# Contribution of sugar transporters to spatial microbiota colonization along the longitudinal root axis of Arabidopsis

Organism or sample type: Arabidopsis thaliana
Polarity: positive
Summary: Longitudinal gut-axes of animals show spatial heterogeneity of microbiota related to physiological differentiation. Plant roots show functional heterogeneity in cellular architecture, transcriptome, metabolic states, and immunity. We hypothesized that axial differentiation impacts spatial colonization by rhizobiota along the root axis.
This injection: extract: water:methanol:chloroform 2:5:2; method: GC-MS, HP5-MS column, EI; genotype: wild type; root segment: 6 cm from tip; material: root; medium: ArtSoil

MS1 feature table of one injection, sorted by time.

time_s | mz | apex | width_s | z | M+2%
609 | 217.107 | 3.7e3 | 2 | - | -
610 | 248.131 | 5.9e3 | 2 | 1 | -
610 | 174.112 | 4.8e3 | 2 | - | -
611 | 114.066 | 3.1e3 | 3 | - | -
611 | 83.025 | 3.3e3 | 3 | - | -
616 | 218.138 | 3.0e3 | 1 | - | -
620 | 243.086 | 1.4e4 | 2 | 1 | 11
620 | 174.112 | 6.1e3 | 2 | - | -
622 | 131.036 | 3.6e3 | 6 | - | -
623 | 129.038 | 3.5e3 | 1 | - | -
624 | 117.037 | 9.1e3 | 2 | 1 | 7
624 | 229.161 | 7.4e3 | 1 | 1 | -
624 | 131.041 | 3.3e3 | 1 | - | -
628 | 252.063 | 3.6e3 | 2 | - | -
630 | 207.034 | 3.8e3 | 3 | - | -
632 | 142.067 | 4.4e3 | 2 | - | -
632 | 144.082 | 2.9e3 | 2 | - | -
634 | 281.049 | 4.7e3 | 2 | 1 | -
635 | 255.084 | 6.3e3 | 2 | 1 | -
636 | 71.073 | 1.8e4 | 2 | - | -
636 | 72.080 | 1.5e4 | 2 | - | -
639 | 155.098 | 2.6e4 | 1 | 1 | -
639 | 139.068 | 5.1e3 | 2 | - | -
646 | 265.017 | 2.6e4 | 2 | - | -
646 | 325.983 | 1.9e4 | 2 | - | -
646 | 299.059 | 1.8e4 | 2 | 1 | 18
646 | 419.029 | 1.2e4 | 2 | 1 | 9
646 | 285.044 | 1.2e4 | 2 | 1 | -
646 | 250.985 | 1.1e4 | 2 | 1 | 33
646 | 267.015 | 1.0e4 | 2 | 1 | -
646 | 131.066 | 1.0e4 | 1 | 1 | -
646 | 330.959 | 9.5e3 | 2 | - | -
646 | 310.967 | 7.7e3 | 2 | 1 | -
646 | 249.986 | 6.9e3 | 2 | - | -
646 | 312.951 | 6.9e3 | 2 | 1 | 28
646 | 205.044 | 6.6e3 | 1 | - | -
646 | 294.939 | 6.2e3 | 2 | - | -
646 | 323.001 | 5.9e3 | 2 | - | -
646 | 296.925 | 5.8e3 | 1 | - | -
646 | 98.059 | 5.7e3 | 2 | - | -
646 | 208.031 | 5.5e3 | 2 | - | -
646 | 192.998 | 4.5e3 | 2 | - | -
646 | 189.020 | 4.2e3 | 2 | - | -
646 | 145.084 | 4.1e3 | 2 | - | -
646 | 209.028 | 3.7e3 | 1 | - | -
646 | 308.963 | 3.6e3 | 1 | 1 | -
646 | 85.046 | 3.3e3 | 2 | - | -
646 | 369.954 | 3.1e3 | 2 | - | -
646 | 200.072 | 3.0e3 | 2 | - | -
646 | 271.078 | 3.0e3 | 1 | 1 | -
646 | 207.031 | 2.7e4 | 2 | - | -
646 | 248.986 | 2.5e4 | 2 | - | -
646 | 487.072 | 1.3e4 | 2 | 1 | 40
646 | 191.004 | 1.2e4 | 2 | - | -
646 | 117.019 | 9.3e3 | 1 | - | -
646 | 266.017 | 8.0e3 | 1 | - | -
646 | 368.955 | 7.0e3 | 2 | - | -
646 | 205.046 | 6.7e3 | 2 | - | -
646 | 344.990 | 6.6e3 | 2 | - | -
646 | 70.065 | 5.8e3 | 2 | - | -
646 | 192.001 | 3.4e3 | 2 | - | -
646 | 339.008 | 3.3e3 | 2 | - | -
646 | 413.034 | 3.1e3 | 1 | - | -
647 | 71.084 | 3.1e3 | 3 | - | -
648 | 163.092 | 6.8e3 | 2 | 1 | -
648 | 207.078 | 6.8e3 | 1 | 1 | -
648 | 135.023 | 5.8e3 | 1 | - | -
648 | 260.086 | 5.3e3 | 2 | - | -
648 | 119.032 | 3.0e3 | 2 | - | -
648 | 319.081 | 2.4e4 | 2 | 1 | 13
648 | 171.046 | 2.0e4 | 2 | 1 | -
648 | 306.145 | 1.9e4 | 2 | - | -
648 | 143.051 | 1.9e4 | 2 | 1 | -
648 | 192.090 | 1.5e4 | 2 | - | -
648 | 305.138 | 1.2e4 | 2 | - | -
648 | 150.051 | 1.2e4 | 3 | - | -
648 | 151.033 | 1.1e4 | 2 | - | -
648 | 72.038 | 1.0e4 | 2 | - | -
648 | 177.047 | 9.6e3 | 2 | - | -
648 | 134.012 | 9.6e3 | 1 | - | -
648 | 134.045 | 8.2e3 | 1 | - | -
648 | 129.036 | 7.0e3 | 2 | - | -
648 | 61.011 | 6.9e3 | 2 | - | -
648 | 117.028 | 6.8e3 | 1 | - | -
648 | 203.053 | 6.6e3 | 1 | - | -
648 | 193.087 | 6.1e3 | 2 | 1 | -
648 | 115.002 | 5.2e3 | 2 | - | -
648 | 118.997 | 3.5e3 | 2 | - | -
648 | 91.055 | 3.4e3 | 2 | - | -
648 | 99.023 | 3.3e3 | 2 | - | -
648 | 173.038 | 3.0e3 | 2 | - | -
648 | 70.023 | 3.0e3 | 2 | - | -
648 | 116.063 | 7.0e3 | 2 | - | -
649 | 84.044 | 2.6e4 | 2 | - | -
650 | 158.063 | 4.5e3 | 2 | 1 | 10
650 | 157.089 | 4.4e3 | 2 | - | -
652 | 141.065 | 7.8e3 | 2 | 1 | -
653 | 97.100 | 3.3e3 | 3 | - | -
653 | 200.125 | 8.0e3 | 2 | - | -
653 | 128.086 | 6.1e3 | 1 | - | -
653 | 130.056 | 4.0e3 | 3 | - | -
653 | 86.041 | 1.0e4 | 2 | - | -
653 | 89.041 | 3.4e3 | 2 | - | -
653 | 102.070 | 2.9e3 | 2 | - | -
654 | 100.056 | 1.2e4 | 2 | - | -
654 | 74.046 | 6.0e3 | 3 | - | -
654 | 128.051 | 4.4e3 | 1 | - | -
654 | 117.069 | 9.7e3 | 2 | - | -
654 | 243.095 | 6.5e3 | 1 | - | -
654 | 116.062 | 5.3e3 | 2 | - | -
654 | 115.078 | 4.3e3 | 2 | - | -
654 | 172.091 | 4.0e3 | 2 | - | -
654 | 101.043 | 3.8e3 | 2 | - | -
654 | 111.043 | 7.3e3 | 2 | - | -
654 | 83.050 | 6.4e3 | 2 | - | -
654 | 185.061 | 4.0e3 | 2 | - | -
654 | 275.109 | 3.3e3 | 2 | - | -
654 | 141.071 | 7.8e3 | 2 | - | -
655 | 227.136 | 5.0e3 | 3 | 1 | 14
656 | 221.082 | 3.5e3 | 2 | - | -
658 | 154.102 | 3.6e3 | 2 | - | -
659 | 127.109 | 9.9e3 | 2 | - | -
659 | 155.104 | 2.8e4 | 2 | 1 | -
659 | 143.051 | 2.6e4 | 2 | - | -
659 | 83.084 | 2.5e4 | 2 | 1 | -
659 | 97.100 | 2.3e4 | 2 | 1 | -
659 | 117.035 | 9.4e3 | 2 | 1 | 9
659 | 245.153 | 9.1e3 | 2 | - | -
659 | 139.110 | 8.6e3 | 2 | 1 | -
659 | 215.142 | 7.9e3 | 2 | - | -
659 | 216.149 | 7.0e3 | 2 | - | -
659 | 111.115 | 5.8e3 | 2 | 1 | -
659 | 213.127 | 5.5e3 | 2 | 1 | -
659 | 109.100 | 5.3e3 | 2 | 1 | -
659 | 129.036 | 5.3e3 | 2 | - | -
659 | 231.138 | 4.2e3 | 1 | - | -
659 | 145.063 | 3.5e3 | 2 | - | -
659 | 69.031 | 1.0e4 | 2 | - | -
659 | 69.068 | 8.4e3 | 2 | - | -
659 | 125.094 | 3.7e3 | 2 | - | -
661 | 244.126 | 5.2e3 | 2 | - | -
661 | 174.110 | 4.4e3 | 2 | - | -
661 | 267.082 | 4.4e3 | 2 | - | -
663 | 103.055 | 5.1e3 | 2 | 1 | 8
663 | 217.104 | 2.6e4 | 2 | 1 | 9
663 | 205.103 | 7.9e3 | 2 | - | -
663 | 204.096 | 6.4e3 | 2 | - | -
663 | 117.036 | 6.3e3 | 2 | - | -
663 | 189.073 | 6.2e3 | 2 | 1 | -
663 | 307.152 | 3.8e3 | 2 | - | -
663 | 133.046 | 2.9e3 | 1 | - | -
663 | 221.081 | 5.7e3 | 2 | 1 | -
663 | 207.029 | 3.3e3 | 3 | - | -
663 | 341.012 | 3.3e3 | 2 | 1 | 22
665 | 306.168 | 4.2e3 | 2 | - | -
666 | 176.090 | 1.8e4 | 2 | 1 | 12
666 | 128.087 | 1.3e4 | 2 | - | -
666 | 348.156 | 4.1e3 | 2 | - | -
667 | 202.070 | 1.8e4 | 1 | 1 | -
667 | 189.127 | 4.0e3 | 1 | - | -
667 | 204.090 | 3.7e3 | 1 | - | -
667 | 174.075 | 3.6e3 | 1 | - | -
667 | 349.154 | 3.2e3 | 2 | 1 | -
667 | 188.127 | 2.1e4 | 1 | - | -
667 | 117.034 | 1.1e4 | 2 | - | -
667 | 163.095 | 8.3e3 | 1 | - | -
667 | 306.134 | 8.2e3 | 1 | 1 | 17
667 | 160.077 | 7.9e3 | 2 | 1 | -
667 | 216.085 | 7.9e3 | 1 | - | -
667 | 70.027 | 5.0e3 | 1 | - | -
667 | 334.128 | 4.5e3 | 2 | 1 | 17
667 | 132.032 | 4.5e3 | 1 | - | -
667 | 101.056 | 4.2e3 | 1 | - | -
667 | 292.120 | 4.0e3 | 1 | - | -
667 | 116.086 | 3.7e3 | 1 | - | -
667 | 137.069 | 2.9e3 | 2 | - | -
668 | 131.034 | 1.4e4 | 2 | - | -
668 | 134.042 | 3.5e3 | 2 | - | -
668 | 149.052 | 2.4e4 | 3 | - | -
668 | 133.041 | 1.5e4 | 2 | - | -
668 | 72.038 | 6.2e3 | 3 | - | -
668 | 86.050 | 3.4e3 | 3 | - | -
668 | 140.051 | 1.7e4 | 3 | - | -
668 | 214.069 | 1.4e4 | 2 | 1 | -
668 | 112.057 | 6.6e3 | 2 | - | -
668 | 154.067 | 6.1e3 | 2 | - | -
668 | 107.538 | 3.8e3 | 2 | - | -
668 | 93.541 | 3.2e3 | 2 | - | -
668 | 121.536 | 7.0e3 | 2 | - | -
668 | 66.023 | 6.3e3 | 2 | - | -
668 | 75.104 | 5.3e3 | 4 | - | -
668 | 155.074 | 3.6e3 | 2 | - | -
668 | 141.056 | 3.2e3 | 3 | - | -
668 | 273.116 | 3.0e3 | 2 | 1 | -
668 | 114.037 | 3.0e3 | 2 | - | -
669 | 61.010 | 1.2e4 | 3 | 1 | 8
669 | 237.112 | 5.1e3 | 2 | - | -
669 | 82.065 | 3.7e3 | 2 | - | -
669 | 283.149 | 3.0e3 | 1 | 1 | -
669 | 96.080 | 1.2e4 | 2 | - | -
669 | 139.084 | 4.0e3 | 2 | - | -
670 | 186.056 | 9.8e3 | 2 | 1 | -
670 | 276.103 | 9.5e3 | 2 | 1 | -
670 | 173.085 | 3.6e3 | 2 | - | -
670 | 130.054 | 4.2e3 | 1 | - | -
670 | 248.109 | 3.2e3 | 2 | - | -
671 | 230.122 | 5.9e3 | 1 | - | -
672 | 144.059 | 5.9e3 | 2 | - | -
672 | 142.065 | 2.1e4 | 2 | - | -
672 | 130.050 | 1.6e4 | 2 | - | -
672 | 214.100 | 8.3e3 | 2 | - | -
672 | 102.069 | 4.9e3 | 2 | - | -
672 | 114.070 | 4.7e3 | 2 | - | -
672 | 69.030 | 4.2e3 | 2 | - | -
672 | 219.099 | 4.2e3 | 2 | - | -
672 | 128.086 | 4.1e3 | 2 | - | -
672 | 173.093 | 4.0e3 | 2 | - | -
672 | 60.030 | 3.9e3 | 2 | - | -
672 | 140.083 | 3.8e3 | 2 | - | -
672 | 140.049 | 3.6e3 | 2 | - | -
672 | 149.052 | 2.8e4 | 2 | - | -
672 | 246.128 | 2.8e4 | 2 | - | -
672 | 143.051 | 2.1e4 | 2 | - | -
672 | 172.093 | 1.9e4 | 2 | - | -
672 | 133.044 | 1.6e4 | 2 | - | -
672 | 131.039 | 1.3e4 | 2 | - | -
672 | 247.128 | 6.8e3 | 2 | - | -
672 | 146.078 | 6.6e3 | 2 | - | -
672 | 117.049 | 6.3e3 | 2 | - | -
672 | 68.048 | 5.3e3 | 2 | - | -
672 | 75.103 | 4.9e3 | 37 | 1 | 11
672 | 232.114 | 4.7e3 | 2 | - | -
672 | 132.040 | 4.1e3 | 2 | - | -
672 | 116.038 | 4.0e3 | 1 | - | -
672 | 150.050 | 3.7e3 | 1 | - | -
672 | 134.044 | 3.7e3 | 3 | - | -
672 | 99.057 | 3.4e3 | 2 | - | -
674 | 299.065 | 4.5e3 | 2 | 1 | 20
675 | 127.109 | 4.4e3 | 2 | 1 | -
675 | 139.108 | 4.4e3 | 2 | - | -
675 | 131.083 | 3.1e3 | 1 | - | -
675 | 194.034 | 3.0e3 | 1 | - | -
675 | 158.065 | 3.0e3 | 4 | - | -
676 | 97.099 | 1.4e4 | 2 | 1 | -
676 | 173.095 | 1.3e4 | 2 | - | -
676 | 155.103 | 1.3e4 | 2 | - | -
676 | 117.035 | 1.1e4 | 2 | - | -
676 | 157.068 | 8.5e3 | 1 | - | -
676 | 109.098 | 5.6e3 | 2 | 1 | -
676 | 143.050 | 5.4e3 | 2 | - | -
676 | 229.156 | 5.2e3 | 2 | - | -
676 | 69.068 | 4.8e3 | 2 | - | -
676 | 159.079 | 4.8e3 | 2 | - | -
676 | 213.126 | 4.7e3 | 2 | - | -
676 | 111.114 | 4.3e3 | 2 | 1 | -
676 | 231.137 | 3.9e3 | 2 | - | -
676 | 245.150 | 3.8e3 | 2 | - | -
676 | 83.080 | 3.4e3 | 2 | - | -
676 | 83.048 | 6.7e3 | 2 | - | -
676 | 174.098 | 3.6e3 | 2 | - | -
676 | 171.073 | 1.4e4 | 2 | 1 | -
676 | 100.019 | 7.3e3 | 1 | - | -
676 | 199.070 | 5.0e3 | 1 | 1 | 9
677 | 329.134 | 3.8e3 | 2 | - | -
678 | 146.059 | 3.1e3 | 2 | - | -
679 | 131.036 | 3.2e3 | 3 | - | -
680 | 278.200 | 1.2e4 | 2 | 1 | 6
680 | 221.081 | 3.6e3 | 3 | - | -
681 | 120.079 | 7.0e3 | 2 | 1 | -
681 | 146.062 | 3.2e3 | 2 | - | -
681 | 117.036 | 2.9e3 | 1 | - | -
683 | 239.051 | 5.4e3 | 2 | - | -
683 | 342.142 | 3.0e3 | 2 | 1 | 25
685 | 292.128 | 6.8e3 | 2 | 1 | 20
685 | 127.023 | 4.1e3 | 95 | - | -
690 | 355.061 | 6.7e3 | 2 | - | -
690 | 281.046 | 5.1e3 | 2 | 1 | 19
690 | 66.020 | 3.6e3 | 107 | - | -
690 | 207.028 | 1.4e4 | 2 | - | -
690 | 295.097 | 1.1e4 | 2 | 1 | -
690 | 341.011 | 1.0e4 | 2 | - | -
690 | 342.009 | 3.6e3 | 1 | - | -
690 | 208.028 | 3.3e3 | 2 | - | -
690 | 324.979 | 4.4e3 | 2 | - | -
691 | 219.119 | 3.1e3 | 1 | - | -
694 | 217.072 | 2.0e4 | 1 | - | -
694 | 130.067 | 4.7e3 | 2 | - | -
694 | 117.036 | 3.5e3 | 2 | - | -
694 | 205.104 | 3.1e3 | 2 | - | -
694 | 292.129 | 1.1e4 | 2 | 1 | 14
694 | 220.091 | 5.1e3 | 2 | - | -
697 | 78.024 | 7.4e3 | 37 | - | -
698 | 247.114 | 4.1e3 | 2 | - | -
698 | 129.070 | 5.3e3 | 2 | - | -
698 | 156.046 | 4.2e3 | 1 | - | -
698 | 198.055 | 7.1e3 | 2 | 1 | -
699 | 235.112 | 3.2e3 | 2 | - | -
700 | 84.043 | 1.8e4 | 3 | 1 | 6
700 | 250.122 | 1.0e4 | 2 | 1 | -
700 | 130.066 | 5.3e3 | 5 | - | -
700 | 114.071 | 4.9e3 | 2 | - | -
700 | 158.061 | 3.6e3 | 3 | - | -
700 | 117.058 | 3.1e3 | 1 | - | -
700 | 91.053 | 1.3e4 | 2 | 1 | -
700 | 105.068 | 1.0e4 | 2 | - | -
700 | 250.121 | 1.0e4 | 2 | 1 | -
700 | 132.078 | 9.5e3 | 2 | - | -
700 | 146.094 | 7.6e3 | 2 | - | -
700 | 104.060 | 4.6e3 | 2 | - | -
700 | 131.066 | 4.0e3 | 1 | - | -
700 | 159.068 | 3.3e3 | 2 | - | -
701 | 103.053 | 5.5e3 | 2 | - | -
701 | 65.037 | 3.0e3 | 2 | - | -
701 | 184.037 | 5.2e3 | 2 | - | -
702 | 272.120 | 4.7e3 | 2 | - | -
702 | 134.042 | 4.3e3 | 16 | - | -
702 | 369.108 | 3.4e3 | 2 | 1 | 15
705 | 117.038 | 3.9e3 | 1 | - | -
708 | 134.046 | 3.1e3 | 2 | - | -
709 | 306.144 | 1.1e4 | 2 | 1 | 18
709 | 234.106 | 6.1e3 | 2 | 1 | 11
709 | 128.051 | 5.4e3 | 2 | - | -
709 | 186.076 | 3.0e3 | 2 | - | -
709 | 116.053 | 1.6e4 | 2 | - | -
709 | 131.070 | 7.0e3 | 3 | - | -
709 | 205.104 | 5.9e3 | 2 | - | -
709 | 160.092 | 4.7e3 | 2 | - | -
709 | 143.061 | 4.4e3 | 2 | - | -
709 | 100.056 | 4.4e3 | 2 | - | -
709 | 244.080 | 4.2e3 | 3 | - | -
709 | 118.064 | 3.2e3 | 2 | - | -
709 | 69.043 | 3.0e3 | 1 | - | -
709 | 74.045 | 1.0e4 | 3 | - | -
709 | 61.010 | 4.9e3 | 5 | - | -
709 | 132.079 | 3.1e3 | 2 | - | -
709 | 133.014 | 3.2e3 | 2 | - | -
709 | 191.089 | 3.0e3 | 2 | - | -
710 | 217.104 | 1.2e4 | 1 | - | -
710 | 299.067 | 3.4e3 | 2 | 1 | 18
711 | 155.087 | 3.2e3 | 2 | - | -
712 | 210.998 | 5.4e3 | 3 | - | -
714 | 156.082 | 2.1e4 | 2 | - | -
714 | 157.087 | 7.1e3 | 2 | - | -
715 | 342.145 | 1.0e4 | 2 | 1 | 15
715 | 239.053 | 7.8e3 | 2 | 1 | 12
717 | 244.115 | 3.7e3 | 3 | 1 | -
718 | 217.105 | 1.3e4 | 1 | 1 | 11
718 | 147.173 | 3.2e3 | 4 | - | -
723 | 221.084 | 4.4e3 | 2 | - | -
723 | 348.145 | 2.2e4 | 2 | 1 | 15
723 | 74.047 | 1.3e4 | 2 | - | -
723 | 363.168 | 1.3e4 | 1 | 1 | 16
723 | 129.082 | 1.3e4 | 1 | - | -
723 | 158.066 | 1.2e4 | 2 | - | -
723 | 174.093 | 1.2e4 | 2 | 1 | 10
723 | 218.107 | 1.2e4 | 2 | - | -
723 | 100.057 | 1.1e4 | 2 | - | -
723 | 204.097 | 9.5e3 | 1 | - | -
723 | 258.096 | 9.0e3 | 2 | 1 | 10
723 | 133.031 | 7.2e3 | 2 | - | -
723 | 130.071 | 5.0e3 | 2 | - | -
723 | 132.033 | 4.3e3 | 2 | - | -
723 | 320.151 | 3.7e3 | 2 | - | -
723 | 214.072 | 3.5e3 | 2 | - | -
723 | 274.126 | 3.5e3 | 2 | 1 | -
723 | 245.121 | 3.4e3 | 2 | - | -
723 | 113.066 | 3.1e3 | 1 | - | -
723 | 114.071 | 3.1e3 | 2 | - | -
723 | 150.050 | 2.9e3 | 2 | - | -
724 | 140.052 | 1.0e4 | 2 | 1 | 13
724 | 72.038 | 4.0e3 | 2 | - | -
724 | 186.059 | 3.9e3 | 2 | - | -
724 | 219.107 | 3.4e3 | 2 | - | -
724 | 217.105 | 1.2e4 | 2 | - | -
725 | 101.069 | 4.6e3 | 5 | - | -
726 | 267.085 | 3.5e3 | 1 | - | -
729 | 138.127 | 1.5e4 | 2 | 1 | -
729 | 185.121 | 3.3e3 | 2 | - | -
729 | 61.011 | 2.3e4 | 2 | - | -
729 | 218.101 | 2.1e4 | 2 | 1 | 10
729 | 192.119 | 1.3e4 | 2 | 1 | 5
729 | 110.095 | 1.0e4 | 2 | 1 | -
729 | 82.065 | 9.5e3 | 2 | - | -
729 | 80.048 | 8.1e3 | 3 | - | -
729 | 83.072 | 7.3e3 | 2 | - | -
729 | 108.080 | 5.7e3 | 2 | - | -
729 | 69.068 | 5.4e3 | 2 | - | -
729 | 94.065 | 5.2e3 | 2 | - | -
729 | 67.053 | 4.8e3 | 2 | - | -
729 | 170.098 | 4.6e3 | 2 | 1 | -
729 | 91.053 | 4.0e3 | 2 | - | -
729 | 93.069 | 4.0e3 | 2 | - | -
729 | 136.111 | 3.8e3 | 2 | - | -
729 | 97.089 | 3.7e3 | 2 | - | -
729 | 134.094 | 3.6e3 | 2 | - | -
729 | 122.096 | 2.9e3 | 2 | 1 | -
729 | 95.083 | 3.4e3 | 2 | - | -
729 | 81.064 | 3.2e3 | 2 | - | -
729 | 120.081 | 2.9e3 | 2 | - | -
733 | 217.104 | 4.8e3 | 2 | - | -
